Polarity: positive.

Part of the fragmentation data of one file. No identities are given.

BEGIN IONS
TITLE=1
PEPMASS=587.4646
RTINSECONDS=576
587.3782 5
587.4648 100
END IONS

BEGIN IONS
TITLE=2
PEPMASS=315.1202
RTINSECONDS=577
315.1201 100
END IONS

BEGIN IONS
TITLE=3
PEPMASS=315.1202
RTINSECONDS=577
315.1202 100
END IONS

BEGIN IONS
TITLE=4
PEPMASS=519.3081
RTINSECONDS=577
519.3081 100
END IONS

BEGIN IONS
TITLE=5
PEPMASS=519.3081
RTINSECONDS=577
519.3085 100
END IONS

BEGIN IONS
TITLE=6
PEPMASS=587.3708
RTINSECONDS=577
587.3708 100
END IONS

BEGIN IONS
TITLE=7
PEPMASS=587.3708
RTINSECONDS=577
311.2583 2
587.3685 100
END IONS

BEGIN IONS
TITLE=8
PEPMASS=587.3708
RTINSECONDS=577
587.3693 100
587.4650 35
END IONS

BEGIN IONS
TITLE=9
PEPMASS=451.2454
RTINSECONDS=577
451.2454 100
END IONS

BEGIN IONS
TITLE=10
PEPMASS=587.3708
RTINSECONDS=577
311.2578 3
587.3696 100
END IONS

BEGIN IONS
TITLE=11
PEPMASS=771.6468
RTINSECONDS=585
771.6468 100
END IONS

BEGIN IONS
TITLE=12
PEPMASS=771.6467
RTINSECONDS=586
57.0701 2
67.0544 2
69.0700 2
71.0856 2
81.0700 2
95.0856 3
109.1013 2
515.4114 2
517.4249 2
771.6387 100
END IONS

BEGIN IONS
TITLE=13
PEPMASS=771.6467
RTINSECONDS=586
57.0701 2
67.0544 2
69.0700 1
71.0856 2
81.0699 2
95.0855 2
109.1012 2
515.4116 1
517.4236 1
771.6374 100
END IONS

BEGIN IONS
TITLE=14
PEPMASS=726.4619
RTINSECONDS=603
685.4360 100
END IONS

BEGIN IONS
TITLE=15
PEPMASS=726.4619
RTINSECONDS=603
685.4359 100
END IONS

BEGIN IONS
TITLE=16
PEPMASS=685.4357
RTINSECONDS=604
685.4334 100
END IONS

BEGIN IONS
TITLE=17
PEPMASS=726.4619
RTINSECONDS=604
685.4360 100
END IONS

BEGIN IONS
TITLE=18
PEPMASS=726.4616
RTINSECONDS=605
685.4358 100
END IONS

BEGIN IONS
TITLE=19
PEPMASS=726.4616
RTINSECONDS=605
590.4837 3
685.4357 100
END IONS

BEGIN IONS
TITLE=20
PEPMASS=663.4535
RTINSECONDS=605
663.4537 100
END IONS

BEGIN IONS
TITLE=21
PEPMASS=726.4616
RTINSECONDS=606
663.4535 13
664.4568 6
685.4354 100
686.4385 45
687.4416 11
708.5108 6
726.4617 12
END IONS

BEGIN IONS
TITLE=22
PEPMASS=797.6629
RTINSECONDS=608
543.4392 2
797.6528 100
END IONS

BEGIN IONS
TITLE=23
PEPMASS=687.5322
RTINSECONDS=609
687.5320 100
END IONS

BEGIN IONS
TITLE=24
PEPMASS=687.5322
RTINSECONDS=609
386.2791 3
433.3075 11
687.5404 100
END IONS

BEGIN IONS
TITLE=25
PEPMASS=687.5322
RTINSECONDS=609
132.0546 1
385.2713 1
386.2794 2
433.3074 6
687.5337 100
END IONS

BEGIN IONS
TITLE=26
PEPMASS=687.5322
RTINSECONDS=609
433.3077 7
687.5320 100
END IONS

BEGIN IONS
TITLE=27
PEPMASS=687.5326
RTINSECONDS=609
386.2793 2
433.3073 6
687.5296 100
END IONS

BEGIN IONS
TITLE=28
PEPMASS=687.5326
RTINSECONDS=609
433.3075 8
687.5295 100
END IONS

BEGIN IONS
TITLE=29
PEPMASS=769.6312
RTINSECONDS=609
515.4133 1
769.6212 100
END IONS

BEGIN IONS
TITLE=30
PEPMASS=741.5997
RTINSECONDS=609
487.3780 4
741.5983 100
END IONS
